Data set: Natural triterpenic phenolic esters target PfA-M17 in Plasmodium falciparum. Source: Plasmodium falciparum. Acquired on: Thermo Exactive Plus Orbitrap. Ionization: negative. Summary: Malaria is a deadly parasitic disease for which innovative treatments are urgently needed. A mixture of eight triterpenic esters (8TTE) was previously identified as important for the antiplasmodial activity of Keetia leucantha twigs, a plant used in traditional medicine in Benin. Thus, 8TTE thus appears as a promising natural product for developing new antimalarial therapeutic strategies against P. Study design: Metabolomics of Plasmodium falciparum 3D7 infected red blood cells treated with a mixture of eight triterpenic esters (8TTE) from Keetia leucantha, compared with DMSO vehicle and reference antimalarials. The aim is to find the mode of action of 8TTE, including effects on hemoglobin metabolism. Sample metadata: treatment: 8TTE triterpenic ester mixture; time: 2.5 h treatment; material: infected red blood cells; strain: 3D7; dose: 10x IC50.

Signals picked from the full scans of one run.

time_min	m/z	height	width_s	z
20.84	346.249	3.8e5	7	-
20.85	433.306	2.2e6	6	1
20.85	447.305	1.5e6	6	-
20.85	374.305	1.0e6	9	1
20.85	482.358	9.5e5	10	1
20.86	355.295	2.2e6	12	-
20.87	342.263	2.6e6	6	1
20.87	429.331	2.5e6	6	1
20.87	443.303	2.5e6	6	1
20.87	391.272	9.9e5	7	1
20.87	263.212	6.3e5	6	-
20.87	445.290	4.8e5	6	-
20.88	431.302	7.3e5	7	-
20.88	362.269	5.6e5	6	-
20.88	634.477	4.7e5	6	-
20.88	410.362	3.9e5	6	-
20.88	500.368	3.9e5	23	-
20.89	443.383	2.2e6	5	1
20.89	373.269	1.2e6	5	-
20.89	421.378	8.9e5	15	1
20.89	405.287	5.2e5	10	-
20.89	275.164	3.9e5	6	-
20.89	790.535	3.9e5	55	-
20.90	305.211	7.1e5	8	-
20.90	323.269	7.1e5	10	-
20.90	403.316	4.5e5	6	-
20.90	440.347	3.8e5	16	-
20.91	435.284	1.6e6	5	1
20.91	295.238	5.4e5	5	-
20.92	526.456	2.2e6	10	1
20.92	417.287	7.0e5	10	-
20.92	294.242	7.0e5	7	-
20.92	381.311	6.9e5	20	1
20.92	267.195	4.5e5	10	-
20.92	440.311	4.1e5	6	-
20.93	376.261	2.2e6	5	1
20.93	499.373	1.2e6	7	1
20.93	455.383	1.1e6	8	1
20.93	461.321	1.0e6	8	1
20.93	262.180	1.0e6	6	-
20.93	369.311	9.4e5	20	1
20.93	429.368	6.4e5	6	-
20.93	330.219	5.7e5	7	-
20.93	459.334	5.6e5	5	-
20.93	436.316	4.8e5	7	-
20.93	340.284	4.2e5	5	-
20.94	343.259	2.5e6	6	1
20.94	483.378	1.8e6	5	1
20.94	281.247	4.6e5	9	-
20.96	512.441	1.1e6	10	1
20.96	283.274	9.9e5	6	1
20.96	475.329	7.4e5	5	-
20.96	390.288	7.1e5	5	-
20.96	382.295	5.9e5	8	-
20.96	344.279	5.6e5	6	-
20.96	468.342	4.7e5	17	-
20.96	417.295	3.9e5	8	-
20.96	471.346	2.1e6	5	1
20.96	325.183	1.6e6	6	1
20.96	353.316	7.4e5	6	1
20.96	429.323	5.8e5	6	-
20.96	460.366	4.9e5	7	-
20.96	297.253	4.7e5	8	-
20.96	424.389	4.3e5	7	-
20.97	484.410	2.1e6	8	1
20.97	414.332	7.5e5	7	1
20.97	441.287	5.3e5	7	-
20.97	378.246	4.9e5	5	-
20.98	469.330	3.5e6	10	1
20.98	393.347	1.3e6	8	1
20.98	405.310	1.0e6	7	1
20.99	472.329	6.0e5	7	-
20.99	252.232	5.6e5	5	-
20.99	454.352	4.2e5	9	-
21.00	496.373	8.7e5	8	1
21.00	297.242	7.1e5	6	-
21.00	436.352	4.2e5	10	-
21.02	319.226	1.0e6	7	1
21.02	374.264	8.2e5	6	-
21.03	399.357	2.0e6	8	1
21.03	448.305	6.6e5	5	1
21.04	465.331	4.0e6	8	1
21.04	373.261	1.6e6	7	-
21.04	447.334	1.3e6	6	1
21.04	477.367	7.1e5	27	1
21.05	334.285	1.2e6	7	1
21.05	596.571	6.1e5	10	1
21.06	713.576	6.0e5	4	1
21.06	387.321	6.0e5	5	-
21.06	258.206	4.0e5	5	-
21.06	323.233	3.9e5	7	-
21.07	755.659	1.9e6	4	1
21.07	367.295	1.9e6	6	1
21.07	568.503	1.5e6	17	1
21.07	568.430	1.2e6	7	1
21.07	457.363	9.9e5	8	1
21.07	380.279	8.9e5	6	1
21.07	307.274	4.3e5	5	-
21.08	475.390	2.1e6	5	1
21.08	400.324	6.0e5	7	-
21.08	519.397	5.1e5	5	-
21.08	474.394	5.0e5	5	-
21.08	499.337	4.6e5	9	-
21.09	384.274	3.9e6	5	1
21.10	324.253	8.1e5	6	-
21.11	365.279	3.3e6	6	1
21.11	445.318	1.0e6	9	1
21.11	442.363	3.8e5	8	-
21.11	409.342	1.2e6	14	1
21.12	369.274	3.2e6	6	-
21.12	263.164	2.8e6	7	1
21.12	429.295	1.8e6	7	1
21.12	384.253	9.6e5	5	1
21.13	485.357	1.5e6	8	1
21.13	430.326	6.5e5	8	-
21.13	498.353	5.0e5	14	-
21.13	444.342	4.9e5	8	-
21.14	311.221	6.0e5	5	-
21.14	461.313	5.8e5	7	-
21.15	430.279	2.8e6	5	1
21.16	272.222	3.5e6	5	1
21.16	443.383	1.4e6	6	1
21.16	428.336	9.6e5	5	1
21.16	345.274	9.4e5	6	1
21.17	376.261	3.0e6	5	1
21.17	471.345	2.9e6	5	1
21.17	647.392	2.2e6	8	1
21.17	340.284	1.2e6	5	1
21.17	493.326	7.3e5	6	1
21.17	320.222	4.3e5	7	-
21.17	376.320	4.2e5	13	-
21.18	353.316	7.1e5	6	1
21.19	407.326	3.5e6	6	1
21.19	413.337	2.1e6	6	1
21.19	391.272	1.5e6	6	1
21.19	443.303	1.4e6	5	1
21.19	495.378	5.8e5	7	1
21.19	441.368	4.4e5	23	-
21.20	399.358	1.3e6	6	-
21.20	321.253	4.4e5	6	-
21.21	424.342	1.7e6	8	1
21.21	393.311	1.3e6	9	1
21.21	290.211	5.8e5	5	-
21.21	342.263	5.2e5	7	-
21.22	368.327	2.3e6	7	1
21.23	468.378	4.3e5	6	-
21.24	486.389	1.6e6	24	1
21.24	368.279	1.0e6	13	1
21.24	470.358	7.5e5	7	1
21.25	344.279	4.2e5	5	-
21.25	371.326	3.8e5	7	-
21.26	399.285	2.0e6	6	1
21.27	465.331	4.0e6	5	1
21.27	617.382	2.4e6	11	1
21.27	431.310	2.0e6	5	1
21.27	404.303	2.0e6	7	-
21.27	371.290	1.8e6	6	1
21.27	407.267	7.3e5	5	-
21.27	406.300	6.5e5	7	1
21.27	428.319	5.1e5	10	-
21.27	425.300	3.3e6	5	1
21.27	469.399	6.2e5	16	1
21.27	378.336	4.8e5	7	1
21.28	290.175	7.7e5	5	1
21.28	785.670	3.8e5	5	1
21.29	632.170	2.6e6	10	1
21.29	471.346	2.3e6	5	1
21.30	646.185	2.3e6	9	1
21.30	306.242	6.0e5	5	-
21.30	485.430	4.9e5	6	1
21.30	518.400	4.7e5	6	-
21.31	519.397	1.1e6	6	1
21.31	827.753	8.6e5	5	1
21.31	439.352	7.8e5	7	1
21.31	837.701	7.1e5	5	1
21.31	339.198	4.6e5	7	-
21.32	526.456	2.3e6	9	1
21.32	474.394	1.6e6	6	-
21.32	346.238	1.2e6	7	1
21.32	676.187	4.6e5	9	-
21.32	542.451	4.3e5	14	1
21.33	423.321	3.9e6	7	1
21.33	412.317	1.2e6	5	1
21.33	373.261	6.3e5	8	-
21.34	495.342	1.9e6	6	1
21.35	507.378	4.6e5	7	1
21.36	469.435	3.1e6	8	1
21.36	405.311	5.8e5	8	1
21.37	401.337	1.3e6	11	1
21.38	769.675	2.9e6	5	1
21.38	640.524	6.5e5	5	1
21.38	424.352	5.4e5	6	1
21.39	339.300	1.0e6	10	1
21.39	747.515	7.5e5	48	1
21.39	395.326	4.0e5	8	-
21.40	825.737	7.4e5	4	1
21.40	777.607	4.2e5	4	1
21.40	356.293	4.0e5	5	-
21.41	582.446	4.0e6	6	1
21.41	399.321	2.6e6	6	1
21.41	473.321	1.2e6	4	1
21.41	445.326	1.0e6	6	1
21.41	418.289	9.1e5	6	-
21.41	642.540	6.5e5	4	1
21.41	515.404	6.0e5	5	1
21.41	711.597	5.9e5	3	1
21.41	529.383	5.9e5	6	1
21.41	497.393	5.1e5	6	-
21.41	459.342	5.0e5	6	-
21.41	360.274	4.5e5	6	-
21.42	286.237	1.3e6	6	1
21.42	481.362	1.1e6	12	1
21.42	297.253	7.6e5	6	1
21.42	295.237	4.4e5	6	-
21.42	647.392	1.2e6	6	1
21.42	349.248	4.8e5	6	-
21.43	415.333	7.0e5	5	-
21.44	411.358	2.8e6	8	1
21.44	427.371	4.6e5	6	-
21.45	346.258	6.4e5	8	-
21.46	386.290	6.9e5	11	1
21.46	423.357	6.5e5	6	1
21.46	851.752	5.0e5	4	1
21.46	479.383	4.7e5	9	-
21.47	839.752	8.9e5	6	1
21.47	503.421	5.9e5	6	1
21.47	823.758	4.6e5	5	1
21.47	459.334	4.4e5	5	1
21.47	509.391	3.8e5	7	-
21.48	488.409	3.1e6	6	-
21.48	855.783	3.1e6	5	1
21.50	533.412	1.7e6	6	1
21.50	532.416	8.9e5	6	-
21.50	460.352	3.9e5	7	1
21.51	272.222	1.2e6	5	1
21.51	384.253	8.0e5	5	1
21.51	471.342	7.3e5	6	1
21.51	370.258	4.9e5	5	1
21.52	471.378	2.7e6	7	1
21.52	427.406	4.5e5	6	-
21.53	338.269	1.1e6	6	1
21.53	373.269	1.1e6	5	1
21.53	447.334	1.0e6	10	1
21.53	266.211	6.3e5	7	1
21.54	379.295	7.4e5	8	1
21.56	397.342	7.5e5	6	1
21.57	459.306	5.8e5	6	1
21.57	527.440	3.8e5	18	-
21.57	425.264	3.8e5	5	-
21.58	337.285	2.1e6	6	1
21.58	475.390	3.6e6	5	1
21.58	519.397	9.8e5	5	1
21.58	474.394	8.9e5	5	-
21.58	462.368	5.2e5	5	1
21.58	518.401	4.5e5	5	-
21.58	827.754	4.3e5	4	1
21.59	435.321	9.0e5	6	1
21.59	624.431	7.5e5	6	1
21.59	600.387	3.9e5	6	1
21.60	428.311	4.0e6	6	1
21.60	459.334	7.1e5	5	1
21.60	492.404	5.0e5	14	1
21.61	455.420	1.9e6	6	1
21.61	423.357	9.9e5	6	1
21.62	481.399	2.8e6	7	1
21.62	421.378	4.1e5	7	1
21.63	526.457	2.3e6	14	1
21.63	468.379	1.4e6	7	1
21.63	408.358	5.7e5	6	1
21.64	324.253	2.7e6	5	1
21.64	334.237	1.7e6	6	1
21.64	442.363	7.3e5	6	1
21.64	444.334	5.3e5	6	-
21.64	372.310	4.2e5	6	-
21.66	357.311	3.4e6	6	1
21.66	417.331	1.3e6	6	1
21.67	378.336	2.1e6	6	1
21.67	385.342	2.0e6	6	1
21.67	414.312	6.3e5	6	-
21.67	427.316	5.8e5	13	-
21.68	365.279	4.2e5	7	1
21.69	382.295	1.0e6	6	1
21.71	359.290	2.7e6	17	1
21.71	299.269	1.6e6	15	1
21.71	385.306	1.2e6	6	1
21.71	354.264	7.7e5	6	1
21.71	426.332	5.9e5	6	1
21.71	422.337	4.5e5	7	1
21.72	343.295	5.4e5	6	1
21.73	521.394	1.6e6	6	1
21.73	484.374	9.6e5	7	1
21.73	368.290	4.4e5	5	-
21.73	537.389	4.4e5	9	1
21.75	624.431	5.3e5	6	1
21.76	397.342	9.8e5	7	1
21.77	469.399	1.1e6	6	1
21.77	406.342	1.1e6	9	1
21.77	386.290	5.0e5	7	1
21.78	528.472	8.7e5	7	1
21.78	434.289	4.6e5	7	1
21.78	543.294	3.8e5	5	1
21.80	485.358	2.5e6	6	1
21.80	455.347	1.1e6	7	1
21.80	461.313	3.8e5	8	1
21.82	483.378	1.7e6	7	1
21.82	427.374	1.1e6	5	-
21.82	317.211	8.9e5	10	1
21.82	498.352	7.7e5	7	1
21.83	415.352	4.1e6	7	1
21.83	853.732	4.8e5	5	1
21.83	866.726	4.0e5	5	1
21.84	503.421	5.6e5	6	1
21.84	509.391	4.1e5	7	-
21.85	338.269	4.9e5	6	1
21.86	488.409	3.4e6	6	-
21.86	428.383	6.2e5	3	-
21.87	533.412	2.7e6	6	1
21.87	765.680	2.1e6	4	1
21.87	532.416	1.3e6	7	-
21.87	380.279	5.3e5	7	1
21.87	463.365	4.8e5	6	1
21.87	373.261	4.6e5	5	-
21.87	654.539	4.3e5	7	1
21.87	387.321	4.3e5	6	-
21.87	710.602	4.1e5	6	1
21.87	514.375	4.0e5	6	-
21.87	656.555	3.9e5	6	1
21.88	783.690	2.7e6	4	1
21.88	457.399	8.5e5	13	1
21.88	582.446	6.9e5	7	1
21.88	484.410	5.3e5	22	1
21.89	391.272	4.0e6	6	1
21.90	443.347	6.5e5	7	1
21.91	449.336	1.3e6	6	1
21.91	445.326	8.7e5	6	1
21.91	455.420	7.4e5	6	1
21.91	318.242	4.6e5	5	1
21.92	432.382	1.7e6	11	1
21.92	414.285	5.1e5	6	1
21.92	340.284	4.1e5	6	-
21.93	337.285	1.7e6	10	1
21.93	370.258	1.0e6	5	1
21.93	429.331	7.3e5	7	1
21.93	405.287	4.8e5	5	-
21.93	369.311	4.2e5	6	-
21.93	433.354	4.1e5	7	1
21.94	497.394	9.4e5	6	1
21.95	481.399	2.8e6	7	1
21.95	386.269	5.6e5	6	1
21.95	395.290	5.6e5	7	1
21.95	444.342	5.1e5	6	1
21.95	335.269	4.4e5	13	1
21.95	421.378	3.8e5	7	1
21.96	466.363	1.1e6	6	1
21.96	277.216	4.8e5	6	1
21.98	427.316	5.5e5	14	1
21.98	439.388	3.9e5	12	1
21.99	378.336	3.1e6	7	1
21.99	568.503	1.3e6	14	1
21.99	466.388	5.5e5	6	1
21.99	373.306	5.0e5	7	1
22.01	299.200	6.0e5	5	1
22.02	414.313	1.4e6	6	-
22.02	416.310	4.8e5	6	1
22.02	441.404	4.1e5	13	1
22.02	468.379	4.1e5	10	1
22.04	469.399	4.5e5	8	1
22.06	387.321	8.5e5	13	1
22.06	326.269	6.3e5	6	1
22.07	351.300	5.1e5	6	1
22.08	458.350	5.3e5	6	1
22.08	495.342	4.5e5	6	1
22.09	482.394	5.9e5	7	1
22.09	454.352	4.7e5	6	1
22.10	469.436	1.1e6	5	1
22.14	372.253	8.2e5	5	1
22.14	526.457	7.9e5	8	1
22.17	357.311	1.1e6	10	1
22.17	341.279	4.5e5	7	1
22.20	415.352	4.6e5	9	1
22.21	396.347	1.3e6	14	1
22.21	388.284	4.4e5	6	1
22.22	448.305	2.1e6	5	1
22.23	436.389	4.3e5	7	1
22.24	393.347	5.1e5	19	-
22.28	253.216	6.1e5	12	1
22.29	489.276	6.7e5	5	1
22.33	323.269	1.2e6	8	1
22.33	468.331	9.8e5	7	1
22.34	466.363	8.8e5	6	1
22.34	386.290	4.2e5	8	1
22.35	283.238	7.1e5	7	1
22.35	328.284	4.3e5	6	1
22.36	469.363	2.8e6	6	1
22.36	447.334	2.6e6	8	1
22.36	339.300	1.1e6	8	1
22.36	445.319	7.4e5	6	1
22.36	638.509	5.0e5	8	1
22.36	409.342	4.9e5	7	1
22.37	471.378	2.6e6	7	1
22.37	469.399	6.5e5	6	1
22.37	426.321	6.0e5	6	1
22.38	400.305	2.9e6	6	1
22.42	401.337	6.9e5	7	1
22.42	470.431	5.4e5	7	-
